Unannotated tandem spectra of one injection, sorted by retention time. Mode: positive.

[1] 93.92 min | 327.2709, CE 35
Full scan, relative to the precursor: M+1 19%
97.109 : 23 / 155.920 : 20 / 213.025 : 24 / 214.153 : 35 / 228.084 : 34 / 242.143 : 20 / 250.116 : 90 / 279.176 : 84 / 292.175 : 59 / 297.209 : 166 / 300.325 : 43 / 310.144 : 999 / 311.157 : 34

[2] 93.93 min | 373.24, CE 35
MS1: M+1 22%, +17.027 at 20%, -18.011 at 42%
131.149 : 40 / 156.974 : 44 / 185.971 : 35 / 189.065 : 27 / 210.886 : 33 / 225.238 : 46 / 227.264 : 64 / 247.227 : 28 / 257.225 : 45 / 273.979 : 91 / 279.266 : 337 / 281.325 : 29 / 309.155 : 35 / 337.190 : 87 / 354.247 : 474 / 355.317 : 999 / 356.273 : 55 / 357.089 : 45

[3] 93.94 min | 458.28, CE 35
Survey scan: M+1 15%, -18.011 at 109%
130.861 : 168 / 165.999 : 103 / 193.175 : 94 / 208.267 : 94 / 323.364 : 117 / 344.226 : 86 / 346.138 : 139 / 355.011 : 132 / 381.027 : 158 / 403.884 : 164 / 409.091 : 188 / 409.726 : 112 / 412.039 : 254 / 412.843 : 160 / 422.034 : 347 / 440.307 : 999 / 441.454 : 425 / 449.090 : 336

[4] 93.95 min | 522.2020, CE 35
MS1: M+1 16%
175.196 : 221 / 277.083 : 108 / 295.251 : 108 / 333.888 : 148 / 423.096 : 405 / 435.732 : 185 / 436.973 : 256 / 437.874 : 130 / 453.658 : 308 / 464.918 : 177 / 470.947 : 134 / 476.372 : 173 / 480.737 : 999 / 485.814 : 682 / 486.474 : 134 / 491.017 : 91 / 503.421 : 293 / 504.431 : 346

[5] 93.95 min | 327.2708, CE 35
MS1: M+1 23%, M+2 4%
213.016 : 37 / 214.069 : 49 / 228.157 : 28 / 250.188 : 92 / 279.179 : 145 / 282.063 : 67 / 297.134 : 177 / 310.234 : 999 / 311.108 : 30

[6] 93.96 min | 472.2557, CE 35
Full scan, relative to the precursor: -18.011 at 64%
172.903 : 114 / 176.984 : 177 / 180.945 : 109 / 188.838 : 120 / 219.078 : 123 / 281.195 : 251 / 290.193 : 106 / 334.354 : 114 / 351.938 : 405 / 393.422 : 244 / 412.430 : 123 / 419.181 : 146 / 420.864 : 159 / 422.050 : 122 / 427.235 : 374 / 430.374 : 151 / 454.149 : 999 / 454.905 : 565

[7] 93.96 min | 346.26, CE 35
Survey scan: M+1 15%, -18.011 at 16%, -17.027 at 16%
109.078 : 164 / 110.996 : 176 / 142.927 : 121 / 167.111 : 248 / 168.885 : 77 / 192.945 : 183 / 195.952 : 91 / 221.045 : 85 / 235.278 : 90 / 251.152 : 97 / 275.326 : 217 / 279.177 : 350 / 293.173 : 332 / 297.125 : 89 / 310.115 : 406 / 310.911 : 70 / 328.089 : 999 / 329.146 : 556

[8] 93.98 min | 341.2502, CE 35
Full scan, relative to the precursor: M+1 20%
107.023 : 24 / 121.110 : 27 / 135.101 : 45 / 143.012 : 34 / 155.161 : 25 / 158.984 : 60 / 168.955 : 42 / 173.003 : 111 / 247.169 : 64 / 287.228 : 22 / 295.200 : 25 / 305.286 : 93 / 323.320 : 999

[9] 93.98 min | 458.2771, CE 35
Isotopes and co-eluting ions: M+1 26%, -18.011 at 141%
153.186 : 306 / 155.091 : 843 / 199.234 : 819 / 246.241 : 667 / 250.965 : 425 / 254.912 : 307 / 260.765 : 194 / 364.288 : 416 / 373.005 : 268 / 388.010 : 196 / 408.873 : 416 / 412.149 : 363 / 416.246 : 566 / 422.392 : 981 / 427.270 : 999 / 440.409 : 619 / 441.314 : 754

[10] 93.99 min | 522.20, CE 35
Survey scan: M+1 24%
351.341 : 272 / 358.945 : 165 / 372.242 : 281 / 374.164 : 563 / 378.372 : 242 / 397.734 : 119 / 416.416 : 226 / 433.010 : 214 / 444.515 : 323 / 453.876 : 132 / 462.910 : 106 / 485.370 : 119 / 487.316 : 999 / 491.287 : 142 / 493.367 : 565 / 503.235 : 960 / 504.710 : 496 / 505.392 : 243

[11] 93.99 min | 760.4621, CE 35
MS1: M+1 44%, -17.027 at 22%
267.236 : 34 / 306.936 : 30 / 311.202 : 53 / 329.220 : 32 / 346.343 : 31 / 373.170 : 63 / 402.272 : 40 / 523.442 : 77 / 578.218 : 30 / 637.094 : 46 / 639.197 : 217 / 655.370 : 58 / 670.219 : 45 / 696.415 : 45 / 713.965 : 43 / 724.493 : 36 / 742.726 : 287 / 743.359 : 999

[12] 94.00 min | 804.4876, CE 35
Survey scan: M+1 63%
237.184 : 53 / 326.779 : 28 / 373.267 : 63 / 417.156 : 25 / 441.330 : 108 / 579.240 : 40 / 595.005 : 49 / 619.268 : 68 / 637.409 : 85 / 671.669 : 109 / 683.301 : 183 / 699.247 : 77 / 724.508 : 338 / 767.963 : 67 / 786.165 : 37 / 787.257 : 999

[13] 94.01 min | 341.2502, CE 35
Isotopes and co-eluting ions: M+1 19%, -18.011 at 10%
106.919 : 25 / 135.047 : 25 / 142.981 : 42 / 158.866 : 29 / 169.043 : 48 / 173.050 : 119 / 177.108 : 23 / 197.095 : 20 / 211.125 : 33 / 223.255 : 24 / 247.222 : 67 / 279.106 : 27 / 294.941 : 32 / 299.282 : 55 / 313.297 : 37 / 323.321 : 999

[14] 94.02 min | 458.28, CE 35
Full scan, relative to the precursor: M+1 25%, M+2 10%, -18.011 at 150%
158.952 : 103 / 184.892 : 97 / 209.230 : 177 / 267.117 : 171 / 269.159 : 294 / 281.823 : 103 / 343.093 : 198 / 347.238 : 122 / 351.265 : 103 / 372.921 : 112 / 391.279 : 126 / 409.139 : 516 / 421.426 : 118 / 422.452 : 146 / 427.322 : 132 / 430.415 : 133 / 440.250 : 999 / 441.226 : 658

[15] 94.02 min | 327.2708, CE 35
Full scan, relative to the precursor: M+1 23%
123.007 : 25 / 129.146 : 35 / 213.104 : 28 / 227.224 : 25 / 228.085 : 43 / 250.087 : 86 / 279.125 : 84 / 282.170 : 46 / 292.288 : 52 / 297.137 : 149 / 310.154 : 999 / 311.034 : 48

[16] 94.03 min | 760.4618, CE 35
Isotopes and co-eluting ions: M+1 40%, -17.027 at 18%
254.823 : 20 / 353.355 : 23 / 373.286 : 74 / 382.940 : 42 / 400.254 : 22 / 417.153 : 23 / 489.409 : 32 / 548.868 : 37 / 637.295 : 71 / 639.199 : 160 / 699.387 : 21 / 705.742 : 24 / 715.565 : 37 / 724.513 : 44 / 743.173 : 999

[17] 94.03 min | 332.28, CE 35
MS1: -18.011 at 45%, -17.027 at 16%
110.983 : 97 / 126.926 : 163 / 176.859 : 131 / 195.194 : 102 / 201.216 : 124 / 220.138 : 312 / 227.044 : 379 / 241.215 : 125 / 247.178 : 98 / 253.248 : 188 / 261.291 : 160 / 279.235 : 493 / 283.155 : 491 / 288.237 : 102 / 296.938 : 235 / 301.195 : 152 / 314.380 : 999 / 315.273 : 456

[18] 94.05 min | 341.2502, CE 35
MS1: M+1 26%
135.050 : 50 / 143.020 : 65 / 158.981 : 32 / 169.122 : 34 / 173.058 : 117 / 183.034 : 39 / 211.088 : 39 / 247.218 : 42 / 287.230 : 28 / 295.324 : 26 / 299.322 : 49 / 323.340 : 999

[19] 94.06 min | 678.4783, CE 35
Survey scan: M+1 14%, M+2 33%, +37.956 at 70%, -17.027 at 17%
247.195 : 29 / 291.008 : 41 / 334.965 : 83 / 353.297 : 52 / 392.366 : 25 / 417.006 : 31 / 461.260 : 41 / 467.001 : 102 / 498.085 : 30 / 535.348 : 31 / 548.327 : 44 / 556.960 : 36 / 573.299 : 90 / 578.904 : 30 / 597.591 : 75 / 618.492 : 32 / 659.806 : 34 / 661.303 : 999

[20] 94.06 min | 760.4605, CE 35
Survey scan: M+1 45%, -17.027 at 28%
235.221 : 48 / 265.319 : 23 / 287.140 : 30 / 295.295 : 32 / 312.771 : 32 / 353.037 : 31 / 373.371 : 59 / 417.127 : 52 / 419.325 : 24 / 460.197 : 27 / 490.030 : 21 / 508.051 : 28 / 639.440 : 95 / 699.366 : 25 / 701.113 : 23 / 725.131 : 63 / 742.514 : 102 / 743.335 : 999

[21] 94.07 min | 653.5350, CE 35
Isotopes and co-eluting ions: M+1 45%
265.326 : 21 / 275.315 : 21 / 279.198 : 21 / 371.433 : 58 / 387.772 : 49 / 399.444 : 100 / 403.362 : 76 / 528.555 : 85 / 599.475 : 50 / 623.891 : 75 / 635.610 : 999

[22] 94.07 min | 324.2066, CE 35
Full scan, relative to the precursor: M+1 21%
212.013 : 25 / 268.136 : 999 / 305.980 : 24

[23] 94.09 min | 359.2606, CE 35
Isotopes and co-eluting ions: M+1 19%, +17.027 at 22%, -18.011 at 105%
233.254 : 42 / 247.227 : 35 / 251.215 : 319 / 253.303 : 20 / 265.302 : 143 / 341.253 : 999

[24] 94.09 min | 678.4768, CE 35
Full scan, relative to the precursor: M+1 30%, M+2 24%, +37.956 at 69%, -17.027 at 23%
220.962 : 48 / 235.119 : 25 / 291.186 : 32 / 335.249 : 63 / 489.227 : 26 / 535.401 : 107 / 573.334 : 70 / 574.641 : 47 / 586.123 : 26 / 617.374 : 27 / 622.374 : 43 / 643.320 : 36 / 661.396 : 999

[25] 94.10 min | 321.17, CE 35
155.960 : 999 / 248.049 : 48 / 303.254 : 76

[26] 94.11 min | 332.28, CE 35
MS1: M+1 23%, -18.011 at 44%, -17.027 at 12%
120.862 : 85 / 135.164 : 128 / 135.878 : 80 / 136.929 : 143 / 139.159 : 113 / 160.991 : 87 / 174.991 : 72 / 229.165 : 96 / 238.993 : 51 / 241.273 : 135 / 278.255 : 56 / 286.257 : 97 / 287.135 : 123 / 297.301 : 218 / 300.180 : 114 / 301.059 : 352 / 314.149 : 999 / 315.292 : 429

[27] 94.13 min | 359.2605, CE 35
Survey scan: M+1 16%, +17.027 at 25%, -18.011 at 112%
233.190 : 29 / 247.231 : 40 / 251.174 : 219 / 297.790 : 22 / 341.322 : 999

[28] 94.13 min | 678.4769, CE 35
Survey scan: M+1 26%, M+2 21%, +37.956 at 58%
259.305 : 123 / 279.163 : 40 / 335.280 : 31 / 341.117 : 57 / 359.177 : 36 / 377.337 : 34 / 401.163 : 34 / 449.446 : 51 / 535.446 : 148 / 563.463 : 39 / 573.350 : 154 / 631.732 : 62 / 632.434 : 42 / 633.237 : 34 / 642.446 : 38 / 647.086 : 35 / 660.646 : 337 / 661.444 : 999

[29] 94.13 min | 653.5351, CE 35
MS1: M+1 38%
365.020 : 40 / 368.770 : 30 / 383.436 : 45 / 387.242 : 26 / 389.452 : 124 / 401.447 : 49 / 405.261 : 21 / 416.511 : 20 / 486.483 : 33 / 586.339 : 31 / 593.694 : 33 / 622.477 : 38 / 625.671 : 27 / 635.604 : 999

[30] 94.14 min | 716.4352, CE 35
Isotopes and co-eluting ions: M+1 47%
225.054 : 77 / 265.263 : 25 / 373.170 : 108 / 399.421 : 25 / 416.885 : 27 / 442.450 : 21 / 500.338 : 30 / 541.003 : 24 / 579.232 : 23 / 595.214 : 149 / 611.273 : 25 / 619.355 : 57 / 662.625 : 28 / 669.535 : 54 / 670.544 : 22 / 697.619 : 35 / 699.172 : 999 / 699.782 : 47

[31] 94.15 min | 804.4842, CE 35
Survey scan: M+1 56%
279.014 : 28 / 291.133 : 22 / 337.315 : 36 / 373.083 : 58 / 425.155 : 52 / 460.944 : 22 / 531.806 : 25 / 538.414 : 31 / 549.216 : 23 / 579.141 : 63 / 639.684 : 38 / 655.364 : 24 / 680.986 : 63 / 682.923 : 78 / 720.200 : 42 / 768.536 : 24 / 786.191 : 25 / 787.212 : 999

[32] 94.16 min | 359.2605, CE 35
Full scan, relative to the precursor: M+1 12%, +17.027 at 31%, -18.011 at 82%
247.264 : 56 / 251.211 : 356 / 265.277 : 92 / 315.335 : 38 / 323.350 : 21 / 341.264 : 999

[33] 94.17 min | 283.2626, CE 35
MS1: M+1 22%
80.896 : 70 / 94.920 : 59 / 97.015 : 62 / 100.883 : 47 / 121.093 : 87 / 123.082 : 53 / 124.860 : 49 / 135.069 : 124 / 149.061 : 60 / 151.018 : 57 / 185.204 : 53 / 196.922 : 47 / 211.085 : 68 / 224.924 : 94 / 239.152 : 41 / 241.042 : 70 / 247.242 : 356 / 265.227 : 999

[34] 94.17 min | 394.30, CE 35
135.026 : 428 / 157.106 : 428 / 159.147 : 419 / 178.030 : 194 / 204.158 : 297 / 240.106 : 328 / 265.114 : 294 / 322.093 : 337 / 327.126 : 266 / 330.252 : 333 / 335.179 : 570 / 341.357 : 522 / 345.102 : 552 / 348.344 : 354 / 351.246 : 486 / 358.692 : 382 / 363.022 : 565 / 376.224 : 999

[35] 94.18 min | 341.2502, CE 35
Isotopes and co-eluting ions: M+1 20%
108.938 : 58 / 123.068 : 39 / 187.066 : 24 / 207.020 : 27 / 273.176 : 21 / 289.268 : 81 / 307.373 : 62 / 325.231 : 999

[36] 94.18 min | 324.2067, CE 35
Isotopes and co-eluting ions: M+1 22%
268.133 : 999

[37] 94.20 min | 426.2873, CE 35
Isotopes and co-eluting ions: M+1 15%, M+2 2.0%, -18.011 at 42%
160.862 : 39 / 175.074 : 93 / 245.151 : 86 / 270.306 : 46 / 280.106 : 38 / 281.166 : 113 / 284.308 : 40 / 300.228 : 91 / 304.105 : 83 / 339.128 : 81 / 352.254 : 72 / 363.375 : 69 / 381.430 : 39 / 390.881 : 61 / 395.345 : 105 / 398.335 : 31 / 408.164 : 999 / 409.225 : 103

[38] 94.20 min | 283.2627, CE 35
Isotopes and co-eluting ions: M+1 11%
94.932 : 63 / 96.928 : 61 / 107.093 : 62 / 135.137 : 236 / 175.178 : 87 / 192.143 : 248 / 193.938 : 160 / 207.110 : 143 / 210.941 : 58 / 213.120 : 206 / 225.044 : 461 / 227.142 : 59 / 229.199 : 64 / 237.285 : 94 / 239.229 : 81 / 247.311 : 550 / 250.315 : 91 / 265.219 : 999

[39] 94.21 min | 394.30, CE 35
157.032 : 663 / 169.858 : 451 / 176.046 : 267 / 191.239 : 537 / 214.113 : 493 / 235.298 : 999 / 311.213 : 192 / 314.984 : 418 / 325.337 : 413 / 327.260 : 238 / 336.390 : 200 / 338.252 : 296 / 345.387 : 541 / 358.751 : 465 / 366.299 : 603 / 377.201 : 658 / 385.307 : 188 / 387.349 : 469

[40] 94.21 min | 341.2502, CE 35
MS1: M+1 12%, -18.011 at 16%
137.171 : 29 / 171.040 : 25 / 198.234 : 21 / 240.244 : 27 / 296.978 : 33 / 311.124 : 20 / 325.307 : 999

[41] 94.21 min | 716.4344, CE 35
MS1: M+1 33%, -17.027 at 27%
216.274 : 64 / 311.243 : 36 / 373.213 : 45 / 426.433 : 24 / 490.945 : 32 / 504.659 : 99 / 546.658 : 29 / 611.408 : 27 / 671.286 : 37 / 697.687 : 37 / 699.267 : 999

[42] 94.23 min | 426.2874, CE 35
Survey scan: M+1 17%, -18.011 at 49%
120.925 : 167 / 181.083 : 117 / 252.314 : 52 / 264.987 : 35 / 313.319 : 122 / 314.088 : 262 / 326.847 : 80 / 339.229 : 159 / 357.152 : 126 / 358.430 : 48 / 376.970 : 88 / 379.891 : 62 / 383.123 : 72 / 390.189 : 44 / 398.198 : 234 / 407.171 : 145 / 408.133 : 999 / 423.734 : 71

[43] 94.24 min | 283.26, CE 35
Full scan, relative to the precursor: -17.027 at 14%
92.945 : 44 / 95.034 : 119 / 100.987 : 132 / 107.079 : 55 / 108.968 : 119 / 121.004 : 175 / 135.144 : 130 / 149.102 : 96 / 162.915 : 64 / 206.908 : 109 / 223.112 : 41 / 225.020 : 160 / 237.173 : 54 / 239.190 : 79 / 247.299 : 622 / 255.284 : 55 / 265.124 : 999 / 266.019 : 55

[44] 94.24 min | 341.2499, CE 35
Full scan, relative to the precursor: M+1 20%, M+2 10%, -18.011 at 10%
108.967 : 29 / 136.859 : 28 / 145.139 : 22 / 249.237 : 48 / 307.260 : 70 / 312.133 : 20 / 325.148 : 999

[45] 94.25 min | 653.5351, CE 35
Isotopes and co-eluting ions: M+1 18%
247.273 : 61 / 265.222 : 72 / 311.015 : 45 / 359.193 : 32 / 389.460 : 34 / 401.307 : 55 / 406.738 : 32 / 425.234 : 53 / 443.353 : 29 / 574.498 : 34 / 579.240 : 32 / 581.997 : 28 / 582.716 : 43 / 599.612 : 105 / 611.676 : 34 / 624.597 : 29 / 635.049 : 82 / 635.720 : 999

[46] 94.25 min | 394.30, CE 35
230.220 : 369 / 257.294 : 239 / 267.800 : 201 / 270.259 : 469 / 308.678 : 880 / 321.122 : 220 / 345.264 : 297 / 348.225 : 875 / 377.406 : 999

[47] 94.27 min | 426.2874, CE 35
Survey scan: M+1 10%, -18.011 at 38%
134.831 : 34 / 165.160 : 152 / 194.817 : 39 / 214.973 : 31 / 261.241 : 39 / 270.243 : 62 / 281.317 : 45 / 285.349 : 67 / 301.073 : 33 / 337.276 : 32 / 339.330 : 64 / 357.165 : 49 / 378.438 : 33 / 379.872 : 59 / 385.414 : 94 / 391.102 : 74 / 408.008 : 999 / 411.018 : 40

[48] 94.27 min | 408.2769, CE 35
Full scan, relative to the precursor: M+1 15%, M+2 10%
118.954 : 236 / 127.015 : 147 / 188.194 : 284 / 221.996 : 247 / 247.204 : 327 / 251.297 : 226 / 274.250 : 311 / 287.027 : 192 / 292.140 : 139 / 317.898 : 125 / 319.207 : 433 / 323.050 : 628 / 326.917 : 999 / 338.210 : 256 / 358.913 : 993 / 378.369 : 363 / 390.161 : 837 / 391.317 : 478

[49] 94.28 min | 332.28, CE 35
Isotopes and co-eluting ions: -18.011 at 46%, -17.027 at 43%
151.013 : 315 / 181.140 : 127 / 218.768 : 153 / 239.017 : 263 / 279.225 : 999 / 290.903 : 248 / 297.292 : 127 / 301.358 : 332 / 303.358 : 175 / 315.182 : 83

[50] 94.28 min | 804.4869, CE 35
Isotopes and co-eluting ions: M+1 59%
264.943 : 39 / 269.073 : 58 / 309.276 : 53 / 375.142 : 62 / 405.462 : 139 / 489.234 : 59 / 541.403 : 36 / 563.715 : 39 / 593.522 : 115 / 655.324 : 179 / 656.392 : 65 / 662.837 : 71 / 683.316 : 253 / 699.335 : 200 / 744.589 : 52 / 745.204 : 91 / 786.102 : 182 / 787.335 : 999

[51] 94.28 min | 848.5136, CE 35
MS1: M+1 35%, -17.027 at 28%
251.294 : 63 / 328.762 : 83 / 355.279 : 64 / 591.574 : 23 / 593.272 : 26 / 720.039 : 101 / 727.162 : 66 / 814.277 : 208 / 830.388 : 134 / 831.437 : 999

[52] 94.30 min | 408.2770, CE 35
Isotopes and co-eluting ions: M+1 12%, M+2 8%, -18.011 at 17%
155.166 : 79 / 169.086 : 111 / 185.059 : 126 / 189.082 : 100 / 224.983 : 78 / 231.246 : 166 / 247.088 : 149 / 265.255 : 111 / 279.237 : 130 / 341.211 : 159 / 343.219 : 101 / 357.132 : 81 / 359.316 : 204 / 372.303 : 262 / 372.993 : 255 / 389.464 : 122 / 390.266 : 999 / 391.250 : 217

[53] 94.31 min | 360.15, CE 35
120.851 : 131 / 138.976 : 112 / 185.096 : 114 / 186.967 : 64 / 193.120 : 30 / 251.284 : 134 / 252.101 : 198 / 256.209 : 28 / 265.310 : 45 / 266.195 : 90 / 288.895 : 64 / 311.053 : 56 / 341.364 : 857 / 342.385 : 999 / 343.013 : 30

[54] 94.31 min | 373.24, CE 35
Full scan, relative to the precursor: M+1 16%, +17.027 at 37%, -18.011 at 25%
130.921 : 61 / 134.071 : 64 / 187.138 : 59 / 195.091 : 60 / 209.240 : 64 / 225.936 : 55 / 239.291 : 110 / 265.225 : 115 / 273.157 : 87 / 279.100 : 361 / 281.220 : 328 / 287.190 : 81 / 317.335 : 79 / 337.399 : 252 / 342.363 : 70 / 355.329 : 999 / 356.319 : 177 / 357.112 : 58

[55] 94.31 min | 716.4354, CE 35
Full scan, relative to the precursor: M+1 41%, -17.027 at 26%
249.084 : 118 / 355.395 : 296 / 372.364 : 95 / 415.341 : 130 / 419.109 : 229 / 463.803 : 180 / 471.032 : 382 / 595.290 : 934 / 655.430 : 252 / 660.559 : 466 / 681.296 : 95 / 684.374 : 258 / 697.786 : 191 / 698.777 : 721 / 699.398 : 999

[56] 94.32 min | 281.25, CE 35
110.981 : 45 / 146.993 : 82 / 148.972 : 65 / 168.840 : 59 / 175.146 : 77 / 182.917 : 304 / 187.124 : 43 / 188.999 : 52 / 205.024 : 82 / 209.112 : 77 / 211.128 : 68 / 222.842 : 50 / 225.247 : 68 / 236.063 : 143 / 239.252 : 999 / 245.224 : 343 / 250.006 : 50 / 263.228 : 520

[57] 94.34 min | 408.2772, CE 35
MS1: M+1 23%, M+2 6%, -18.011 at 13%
184.856 : 228 / 287.050 : 575 / 303.118 : 96 / 359.285 : 354 / 380.414 : 326 / 384.120 : 263 / 390.264 : 999

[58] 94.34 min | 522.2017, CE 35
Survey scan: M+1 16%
238.957 : 304 / 241.974 : 205 / 285.185 : 231 / 296.682 : 212 / 324.671 : 335 / 379.016 : 548 / 409.771 : 249 / 425.336 : 753 / 432.399 : 110 / 458.499 : 243 / 476.451 : 201 / 477.359 : 125 / 480.141 : 223 / 484.410 : 262 / 493.603 : 135 / 496.226 : 165 / 503.423 : 429 / 504.429 : 999

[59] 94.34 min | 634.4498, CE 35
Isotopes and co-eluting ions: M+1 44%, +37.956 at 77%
215.165 : 46 / 221.110 : 33 / 308.686 : 43 / 335.219 : 33 / 406.899 : 29 / 422.831 : 30 / 469.264 : 36 / 474.546 : 35 / 544.185 : 28 / 573.310 : 33 / 575.696 : 55 / 588.143 : 24 / 599.326 : 37 / 616.048 : 66 / 617.128 : 999

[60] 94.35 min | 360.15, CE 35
162.968 : 38 / 164.943 : 40 / 181.078 : 37 / 201.185 : 33 / 247.284 : 46 / 248.214 : 32 / 251.188 : 290 / 252.295 : 145 / 266.178 : 61 / 288.958 : 41 / 304.268 : 29 / 311.340 : 30 / 316.318 : 29 / 319.094 : 28 / 324.950 : 415 / 341.305 : 999 / 342.242 : 691 / 343.176 : 56

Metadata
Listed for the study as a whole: food metagenome, blank sample
Mass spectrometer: LTQ-FT (Thermo Fisher Scientific)
This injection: organism: food metagenome; food: Honey
Study: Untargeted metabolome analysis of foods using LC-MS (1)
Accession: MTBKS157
